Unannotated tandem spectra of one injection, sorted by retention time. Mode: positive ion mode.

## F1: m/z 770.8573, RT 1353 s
| MZ | Intensity |
| --- | --- |
| 430.9152 | 191 |
| 362.9280 | 364 |
| 294.9406 | 134 |
| 227.9554 | 47 |
| 226.9525 | 999 |
| 158.9649 | 71 |
| 90.9773 | 452 |

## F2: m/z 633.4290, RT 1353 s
| MZ | Intensity |
| --- | --- |
| 633.4275 | 228 |
| 430.9159 | 83 |
| 362.9279 | 246 |
| 294.9402 | 82 |
| 226.9527 | 999 |
| 158.9648 | 144 |
| 90.9771 | 443 |

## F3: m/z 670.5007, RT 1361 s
| MZ | Intensity |
| --- | --- |
| 604.5202 | 78 |
| 603.5159 | 480 |
| 602.5137 | 999 |
| 265.9628 | 152 |
| 226.9529 | 182 |
| 158.9656 | 47 |
| 90.9769 | 127 |

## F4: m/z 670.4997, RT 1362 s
| MZ | Intensity |
| --- | --- |
| 604.5180 | 62 |
| 603.5163 | 418 |
| 602.5121 | 999 |
| 265.9633 | 127 |
| 226.9526 | 208 |
| 158.9648 | 53 |
| 90.9770 | 132 |

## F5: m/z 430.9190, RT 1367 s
| MZ | Intensity |
| --- | --- |
| 429.3197 | 289 |
| 227.9563 | 53 |
| 226.9525 | 999 |
| 158.9648 | 841 |
| 90.9770 | 604 |

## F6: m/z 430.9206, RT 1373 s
| MZ | Intensity |
| --- | --- |
| 429.3195 | 252 |
| 227.9557 | 51 |
| 226.9524 | 999 |
| 158.9648 | 805 |
| 90.9771 | 641 |

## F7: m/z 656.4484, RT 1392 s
| MZ | Intensity |
| --- | --- |
| 656.4488 | 999 |
| 590.5109 | 42 |
| 226.9532 | 91 |

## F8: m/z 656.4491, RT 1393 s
| MZ | Intensity |
| --- | --- |
| 656.4487 | 999 |
| 590.5125 | 33 |
| 265.9633 | 28 |
| 226.9525 | 67 |
| 158.9651 | 37 |

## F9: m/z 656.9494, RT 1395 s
| MZ | Intensity |
| --- | --- |
| 656.9509 | 999 |
| 655.4421 | 503 |
| 590.5157 | 143 |
| 226.9530 | 99 |
| 90.9779 | 81 |

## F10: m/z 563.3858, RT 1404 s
| MZ | Intensity |
| --- | --- |
| 563.3853 | 601 |
| 561.3986 | 226 |
| 362.9286 | 180 |
| 294.9410 | 97 |
| 226.9527 | 999 |
| 158.9651 | 70 |
| 90.9773 | 302 |

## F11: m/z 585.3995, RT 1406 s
| MZ | Intensity |
| --- | --- |
| 585.3995 | 999 |
| 226.9532 | 71 |
| 90.9772 | 30 |

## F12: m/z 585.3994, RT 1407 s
| MZ | Intensity |
| --- | --- |
| 585.4001 | 999 |
| 226.9534 | 95 |
| 90.9772 | 37 |

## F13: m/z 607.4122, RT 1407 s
| MZ | Intensity |
| --- | --- |
| 607.4135 | 999 |
| 605.4266 | 136 |
| 270.9789 | 49 |
| 265.9639 | 335 |
| 226.9529 | 205 |
| 158.9653 | 38 |
| 129.9890 | 66 |
| 90.9772 | 132 |

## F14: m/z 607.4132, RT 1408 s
| MZ | Intensity |
| --- | --- |
| 607.4127 | 999 |
| 605.4248 | 124 |
| 362.9286 | 25 |
| 270.9803 | 24 |
| 265.9640 | 201 |
| 226.9530 | 169 |
| 158.9654 | 25 |
| 129.9884 | 55 |
| 90.9779 | 57 |
| 85.9985 | 24 |

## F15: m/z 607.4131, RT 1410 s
| MZ | Intensity |
| --- | --- |
| 607.4127 | 999 |
| 605.4240 | 102 |
| 401.9399 | 27 |
| 265.9643 | 183 |
| 226.9536 | 171 |
| 129.9888 | 86 |
| 90.9770 | 75 |

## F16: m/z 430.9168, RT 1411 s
| MZ | Intensity |
| --- | --- |
| 429.3206 | 334 |
| 227.9574 | 29 |
| 226.9530 | 999 |
| 158.9649 | 925 |
| 90.9772 | 678 |

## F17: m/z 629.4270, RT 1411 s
| MZ | Intensity |
| --- | --- |
| 629.4264 | 999 |
| 226.9527 | 45 |

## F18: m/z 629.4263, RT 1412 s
| MZ | Intensity |
| --- | --- |
| 629.4263 | 999 |

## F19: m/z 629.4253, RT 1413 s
| MZ | Intensity |
| --- | --- |
| 629.4260 | 999 |
| 226.9530 | 43 |

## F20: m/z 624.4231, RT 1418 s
| MZ | Intensity |
| --- | --- |
| 624.4236 | 999 |
| 226.9535 | 54 |

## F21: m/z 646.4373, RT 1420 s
| MZ | Intensity |
| --- | --- |
| 646.4359 | 999 |
| 265.9635 | 45 |
| 226.9518 | 43 |

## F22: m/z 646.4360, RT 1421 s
| MZ | Intensity |
| --- | --- |
| 646.4366 | 999 |
| 612.4256 | 30 |
| 265.9657 | 30 |
| 226.9519 | 34 |
| 129.9887 | 29 |

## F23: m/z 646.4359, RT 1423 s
| MZ | Intensity |
| --- | --- |
| 646.4363 | 999 |
| 577.4468 | 47 |
| 265.9632 | 48 |
| 90.9776 | 35 |

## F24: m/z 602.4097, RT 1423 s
| MZ | Intensity |
| --- | --- |
| 602.4109 | 999 |
| 430.9169 | 41 |
| 362.9294 | 54 |
| 265.9640 | 158 |
| 226.9529 | 262 |
| 158.9649 | 41 |
| 129.9880 | 54 |
| 90.9773 | 85 |

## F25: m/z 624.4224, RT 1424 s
| MZ | Intensity |
| --- | --- |
| 624.4223 | 999 |
| 226.9509 | 25 |

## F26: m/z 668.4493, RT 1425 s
| MZ | Intensity |
| --- | --- |
| 668.4495 | 999 |
| 634.4355 | 46 |
| 602.5134 | 91 |
| 362.9283 | 52 |
| 226.9523 | 167 |
| 158.9647 | 52 |
| 90.9766 | 54 |

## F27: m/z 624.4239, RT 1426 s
| MZ | Intensity |
| --- | --- |
| 624.4239 | 999 |
| 226.9518 | 26 |

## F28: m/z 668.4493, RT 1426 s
| MZ | Intensity |
| --- | --- |
| 668.4492 | 999 |
| 603.5167 | 34 |
| 602.5142 | 130 |
| 430.9176 | 35 |
| 362.9287 | 47 |
| 226.9526 | 154 |
| 158.9652 | 43 |
| 90.9769 | 84 |

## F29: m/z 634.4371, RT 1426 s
| MZ | Intensity |
| --- | --- |
| 634.4371 | 412 |
| 430.9161 | 88 |
| 362.9286 | 257 |
| 294.9409 | 90 |
| 227.9555 | 31 |
| 226.9529 | 999 |
| 158.9648 | 103 |
| 90.9774 | 351 |

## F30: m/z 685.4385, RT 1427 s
| MZ | Intensity |
| --- | --- |
| 685.4379 | 999 |
| 226.9524 | 29 |
| 158.9654 | 10 |

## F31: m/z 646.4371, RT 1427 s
| MZ | Intensity |
| --- | --- |
| 646.4365 | 999 |
| 265.9630 | 29 |

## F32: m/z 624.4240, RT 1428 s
| MZ | Intensity |
| --- | --- |
| 624.4233 | 999 |
| 226.9533 | 24 |

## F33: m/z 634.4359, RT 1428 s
| MZ | Intensity |
| --- | --- |
| 634.4362 | 376 |
| 602.4104 | 25 |
| 430.9164 | 97 |
| 363.9315 | 26 |
| 362.9286 | 241 |
| 294.9409 | 73 |
| 227.9568 | 41 |
| 226.9529 | 999 |
| 158.9656 | 124 |
| 90.9773 | 382 |

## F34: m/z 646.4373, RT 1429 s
| MZ | Intensity |
| --- | --- |
| 646.4369 | 999 |
| 265.9636 | 32 |

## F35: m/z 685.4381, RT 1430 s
| MZ | Intensity |
| --- | --- |
| 685.4377 | 999 |
| 226.9533 | 18 |
| 158.9652 | 9 |

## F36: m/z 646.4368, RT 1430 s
| MZ | Intensity |
| --- | --- |
| 646.4363 | 999 |
| 265.9637 | 23 |
| 226.9531 | 20 |

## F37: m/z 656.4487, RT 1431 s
| MZ | Intensity |
| --- | --- |
| 656.4495 | 999 |
| 624.9260 | 57 |
| 624.4219 | 44 |
| 226.9535 | 87 |

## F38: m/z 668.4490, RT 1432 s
| MZ | Intensity |
| --- | --- |
| 668.4497 | 999 |
| 603.5193 | 36 |
| 602.5133 | 111 |
| 430.9142 | 23 |
| 362.9285 | 24 |
| 226.9529 | 111 |
| 90.9771 | 37 |

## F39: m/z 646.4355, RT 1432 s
| MZ | Intensity |
| --- | --- |
| 646.4363 | 999 |
| 226.9510 | 18 |

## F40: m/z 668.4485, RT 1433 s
| MZ | Intensity |
| --- | --- |
| 668.4500 | 999 |
| 603.5193 | 22 |
| 602.5140 | 94 |
| 430.9182 | 23 |
| 362.9271 | 21 |
| 226.9524 | 84 |
| 90.9775 | 43 |

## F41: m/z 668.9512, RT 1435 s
| MZ | Intensity |
| --- | --- |
| 668.9520 | 999 |
| 603.5178 | 28 |
| 602.5143 | 85 |
| 430.9159 | 44 |
| 362.9297 | 46 |
| 226.9535 | 133 |
| 158.9658 | 26 |
| 90.9772 | 43 |

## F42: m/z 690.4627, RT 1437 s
| MZ | Intensity |
| --- | --- |
| 690.4623 | 999 |
| 265.9644 | 40 |
| 226.9516 | 67 |
| 90.9775 | 61 |

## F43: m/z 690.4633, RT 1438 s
| MZ | Intensity |
| --- | --- |
| 690.4611 | 999 |
| 226.9520 | 68 |
| 90.9765 | 36 |

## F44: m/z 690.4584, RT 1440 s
| MZ | Intensity |
| --- | --- |
| 690.4615 | 999 |
| 226.9513 | 72 |
| 90.9769 | 35 |

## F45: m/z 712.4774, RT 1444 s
| MZ | Intensity |
| --- | --- |
| 712.4743 | 999 |
| 265.9632 | 105 |
| 226.9526 | 96 |
| 129.9881 | 65 |

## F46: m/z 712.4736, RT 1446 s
| MZ | Intensity |
| --- | --- |
| 712.4749 | 999 |
| 265.9632 | 48 |
| 129.9884 | 60 |

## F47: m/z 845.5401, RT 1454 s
| MZ | Intensity |
| --- | --- |
| 779.5578 | 125 |
| 778.5538 | 475 |
| 777.5515 | 999 |
| 226.9529 | 100 |
| 90.9768 | 55 |

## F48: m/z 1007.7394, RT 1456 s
| MZ | Intensity |
| --- | --- |
| 1007.7388 | 999 |
| 226.9529 | 33 |
| 90.9773 | 43 |

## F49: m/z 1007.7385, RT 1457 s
| MZ | Intensity |
| --- | --- |
| 1007.7385 | 999 |
| 226.9537 | 21 |

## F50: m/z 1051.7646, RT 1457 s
| MZ | Intensity |
| --- | --- |
| 1051.7651 | 999 |
| 778.5534 | 34 |
| 777.5503 | 70 |
| 226.9520 | 43 |
| 90.9770 | 32 |

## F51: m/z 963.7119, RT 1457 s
| MZ | Intensity |
| --- | --- |
| 963.7127 | 999 |
| 226.9516 | 23 |

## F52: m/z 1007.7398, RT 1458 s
| MZ | Intensity |
| --- | --- |
| 1007.7390 | 999 |
| 226.9527 | 18 |

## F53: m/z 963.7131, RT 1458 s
| MZ | Intensity |
| --- | --- |
| 963.7134 | 999 |
| 226.9527 | 16 |

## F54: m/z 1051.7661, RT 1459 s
| MZ | Intensity |
| --- | --- |
| 1051.7655 | 999 |
| 778.5542 | 21 |
| 777.5496 | 38 |
| 771.5226 | 20 |
| 226.9529 | 23 |
| 129.9881 | 19 |
| 90.9773 | 22 |

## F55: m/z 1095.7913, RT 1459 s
| MZ | Intensity |
| --- | --- |
| 1095.7905 | 999 |
| 813.5355 | 40 |
| 226.9525 | 48 |

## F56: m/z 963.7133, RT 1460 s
| MZ | Intensity |
| --- | --- |
| 963.7138 | 999 |
| 226.9524 | 17 |

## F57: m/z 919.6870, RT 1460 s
| MZ | Intensity |
| --- | --- |
| 919.6875 | 999 |
| 226.9521 | 40 |

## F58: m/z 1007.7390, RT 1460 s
| MZ | Intensity |
| --- | --- |
| 1007.7401 | 999 |
| 226.9529 | 22 |

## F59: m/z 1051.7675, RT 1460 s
| MZ | Intensity |
| --- | --- |
| 1051.7662 | 999 |
| 777.5493 | 31 |
| 226.9528 | 45 |

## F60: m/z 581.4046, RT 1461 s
| MZ | Intensity |
| --- | --- |
| 581.4034 | 999 |
| 242.9263 | 40 |
| 226.9528 | 33 |

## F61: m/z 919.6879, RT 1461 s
| MZ | Intensity |
| --- | --- |
| 919.6863 | 999 |
| 265.9638 | 20 |

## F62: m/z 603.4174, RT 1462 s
| MZ | Intensity |
| --- | --- |
| 603.4167 | 999 |
| 265.9633 | 195 |
| 226.9527 | 77 |
| 129.9881 | 43 |
| 90.9773 | 46 |
| 85.9979 | 20 |

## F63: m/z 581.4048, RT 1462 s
| MZ | Intensity |
| --- | --- |
| 581.4042 | 999 |
| 242.9264 | 53 |

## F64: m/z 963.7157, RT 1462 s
| MZ | Intensity |
| --- | --- |
| 963.7132 | 999 |

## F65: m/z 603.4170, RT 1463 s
| MZ | Intensity |
| --- | --- |
| 603.4168 | 999 |
| 401.9414 | 15 |
| 362.9276 | 11 |
| 265.9633 | 95 |
| 226.9526 | 60 |
| 129.9882 | 14 |
| 90.9777 | 29 |
| 85.9977 | 10 |

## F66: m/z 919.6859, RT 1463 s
| MZ | Intensity |
| --- | --- |
| 919.6862 | 999 |
| 226.9527 | 44 |

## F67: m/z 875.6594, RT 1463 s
| MZ | Intensity |
| --- | --- |
| 875.6594 | 999 |
| 469.9265 | 63 |
| 430.9157 | 76 |
| 401.9387 | 70 |
| 362.9284 | 61 |
| 265.9637 | 76 |
| 226.9522 | 129 |
| 158.9648 | 42 |
| 129.9885 | 58 |
| 90.9772 | 117 |

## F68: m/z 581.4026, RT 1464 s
| MZ | Intensity |
| --- | --- |
| 581.4048 | 999 |
| 242.9257 | 60 |

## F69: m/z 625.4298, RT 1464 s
| MZ | Intensity |
| --- | --- |
| 625.4308 | 999 |
| 226.9527 | 28 |

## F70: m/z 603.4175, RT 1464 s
| MZ | Intensity |
| --- | --- |
| 603.4178 | 999 |
| 265.9648 | 70 |
| 226.9528 | 58 |
| 129.9881 | 17 |
| 90.9771 | 24 |
| 85.9983 | 8 |

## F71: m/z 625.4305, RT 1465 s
| MZ | Intensity |
| --- | --- |
| 625.4305 | 999 |
| 226.9523 | 18 |

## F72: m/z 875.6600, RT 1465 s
| MZ | Intensity |
| --- | --- |
| 875.6606 | 999 |
| 469.9267 | 46 |
| 430.9161 | 66 |
| 401.9385 | 65 |
| 362.9278 | 66 |
| 265.9638 | 120 |
| 226.9526 | 128 |
| 158.9644 | 34 |
| 129.9882 | 73 |
| 90.9772 | 106 |

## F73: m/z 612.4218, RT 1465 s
| MZ | Intensity |
| --- | --- |
| 612.4232 | 999 |
| 270.9788 | 75 |
| 226.9539 | 49 |

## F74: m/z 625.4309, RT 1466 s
| MZ | Intensity |
| --- | --- |
| 625.4306 | 999 |
| 309.2784 | 6 |
| 226.9535 | 6 |

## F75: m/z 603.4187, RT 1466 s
| MZ | Intensity |
| --- | --- |
| 603.4169 | 999 |
| 265.9634 | 84 |
| 226.9524 | 53 |
| 129.9889 | 22 |
| 90.9774 | 27 |
| 85.9978 | 9 |

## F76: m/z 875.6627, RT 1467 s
| MZ | Intensity |
| --- | --- |
| 875.6613 | 999 |
| 469.9269 | 47 |
| 430.9145 | 43 |
| 401.9393 | 82 |
| 362.9295 | 51 |
| 265.9643 | 105 |
| 226.9531 | 146 |
| 158.9645 | 46 |
| 129.9890 | 67 |
| 90.9773 | 159 |

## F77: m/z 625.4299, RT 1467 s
| MZ | Intensity |
| --- | --- |
| 625.4308 | 999 |
| 307.2647 | 7 |
| 226.9524 | 5 |

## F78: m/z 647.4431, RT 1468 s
| MZ | Intensity |
| --- | --- |
| 647.4438 | 999 |
| 612.9241 | 29 |
| 612.4246 | 27 |
| 265.9634 | 27 |

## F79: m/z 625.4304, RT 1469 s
| MZ | Intensity |
| --- | --- |
| 625.4303 | 999 |
| 309.2804 | 8 |
| 307.2657 | 8 |

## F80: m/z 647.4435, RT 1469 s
| MZ | Intensity |
| --- | --- |
| 647.4431 | 999 |
| 226.9520 | 12 |
| 90.9762 | 12 |

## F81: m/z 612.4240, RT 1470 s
| MZ | Intensity |
| --- | --- |
| 612.4228 | 999 |
| 270.9791 | 49 |

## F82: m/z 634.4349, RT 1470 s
| MZ | Intensity |
| --- | --- |
| 634.4367 | 977 |
| 430.9184 | 50 |
| 362.9297 | 263 |
| 294.9403 | 109 |
| 226.9526 | 999 |
| 158.9653 | 77 |
| 90.9775 | 369 |

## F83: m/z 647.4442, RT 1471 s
| MZ | Intensity |
| --- | --- |
| 647.4440 | 999 |
| 612.9214 | 6 |
| 612.4223 | 6 |
| 309.2807 | 8 |
| 307.2657 | 8 |
| 265.9644 | 9 |
| 226.9514 | 6 |

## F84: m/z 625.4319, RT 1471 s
| MZ | Intensity |
| --- | --- |
| 625.4307 | 999 |
| 309.2796 | 9 |

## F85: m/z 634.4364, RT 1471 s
| MZ | Intensity |
| --- | --- |
| 634.4362 | 999 |
| 430.9152 | 83 |
| 362.9278 | 164 |
| 294.9415 | 57 |
| 226.9526 | 707 |
| 158.9649 | 62 |
| 90.9771 | 324 |

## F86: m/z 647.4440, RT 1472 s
| MZ | Intensity |
| --- | --- |
| 647.4433 | 999 |
| 309.2794 | 21 |
| 307.2647 | 8 |

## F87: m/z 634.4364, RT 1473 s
| MZ | Intensity |
| --- | --- |
| 634.4351 | 999 |
| 430.9172 | 63 |
| 362.9282 | 173 |
| 294.9398 | 70 |
| 226.9523 | 649 |
| 158.9650 | 68 |
| 90.9769 | 320 |

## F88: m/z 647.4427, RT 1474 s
| MZ | Intensity |
| --- | --- |
| 647.4431 | 999 |
| 310.2841 | 6 |
| 309.2805 | 16 |
| 307.2650 | 11 |

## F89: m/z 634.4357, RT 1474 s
| MZ | Intensity |
| --- | --- |
| 634.4354 | 999 |
| 430.9160 | 42 |
| 362.9283 | 182 |
| 294.9388 | 56 |
| 226.9527 | 642 |
| 158.9645 | 37 |
| 90.9770 | 300 |

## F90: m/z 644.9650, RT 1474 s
| MZ | Intensity |
| --- | --- |
| 643.4419 | 999 |
| 310.2825 | 217 |
| 309.2799 | 596 |
| 308.2690 | 143 |
| 307.2641 | 747 |
| 304.9743 | 140 |
| 265.9644 | 189 |
| 226.9534 | 141 |
| 129.9889 | 144 |

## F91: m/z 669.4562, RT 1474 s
| MZ | Intensity |
| --- | --- |
| 669.4568 | 999 |
| 634.4351 | 30 |
| 226.9527 | 37 |

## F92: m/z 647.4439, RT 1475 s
| MZ | Intensity |
| --- | --- |
| 647.4436 | 999 |
| 309.2793 | 11 |
| 307.2650 | 14 |
| 265.9639 | 6 |

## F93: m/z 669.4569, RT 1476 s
| MZ | Intensity |
| --- | --- |
| 669.4567 | 999 |
| 634.9386 | 12 |
| 634.4385 | 18 |
| 309.2800 | 14 |
| 307.2656 | 11 |
| 226.9524 | 19 |

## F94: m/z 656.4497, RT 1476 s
| MZ | Intensity |
| --- | --- |
| 656.9496 | 780 |
| 656.4482 | 999 |
| 655.9323 | 48 |
| 655.4276 | 60 |

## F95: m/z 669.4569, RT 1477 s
| MZ | Intensity |
| --- | --- |
| 669.4564 | 999 |
| 667.5499 | 7 |
| 634.9379 | 6 |
| 310.2827 | 7 |
| 309.2801 | 21 |
| 307.2655 | 13 |
| 226.9537 | 12 |

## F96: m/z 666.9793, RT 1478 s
| MZ | Intensity |
| --- | --- |
| 665.4555 | 759 |
| 664.4723 | 213 |
| 310.2844 | 252 |
| 309.2801 | 999 |
| 308.2676 | 205 |
| 307.2655 | 804 |
| 226.9525 | 373 |

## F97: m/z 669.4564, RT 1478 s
| MZ | Intensity |
| --- | --- |
| 669.4572 | 999 |
| 667.5506 | 10 |
| 309.2803 | 15 |
| 307.2656 | 20 |
| 226.9530 | 13 |

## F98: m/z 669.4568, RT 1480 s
| MZ | Intensity |
| --- | --- |
| 669.4564 | 999 |
| 667.5502 | 13 |
| 310.2834 | 6 |
| 309.2798 | 23 |
| 307.2650 | 23 |
| 226.9525 | 9 |

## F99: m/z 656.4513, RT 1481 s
| MZ | Intensity |
| --- | --- |
| 656.4501 | 999 |
| 226.9534 | 47 |

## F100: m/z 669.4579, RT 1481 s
| MZ | Intensity |
| --- | --- |
| 669.4569 | 999 |
| 667.5497 | 19 |
| 310.2843 | 8 |
| 309.2805 | 19 |
| 307.2648 | 19 |
| 226.9530 | 7 |

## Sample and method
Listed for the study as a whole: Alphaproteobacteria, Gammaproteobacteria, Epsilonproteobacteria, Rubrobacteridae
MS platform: maXis
Preparation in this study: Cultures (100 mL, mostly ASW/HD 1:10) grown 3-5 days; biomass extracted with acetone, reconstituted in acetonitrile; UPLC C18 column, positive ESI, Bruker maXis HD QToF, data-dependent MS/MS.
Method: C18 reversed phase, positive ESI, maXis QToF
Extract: acetone extract of biomass
Material: bacterial cells
Study: A metabolomics toolbox to assess and compare the metabolic potential of unexplored recalcitrant bacteria
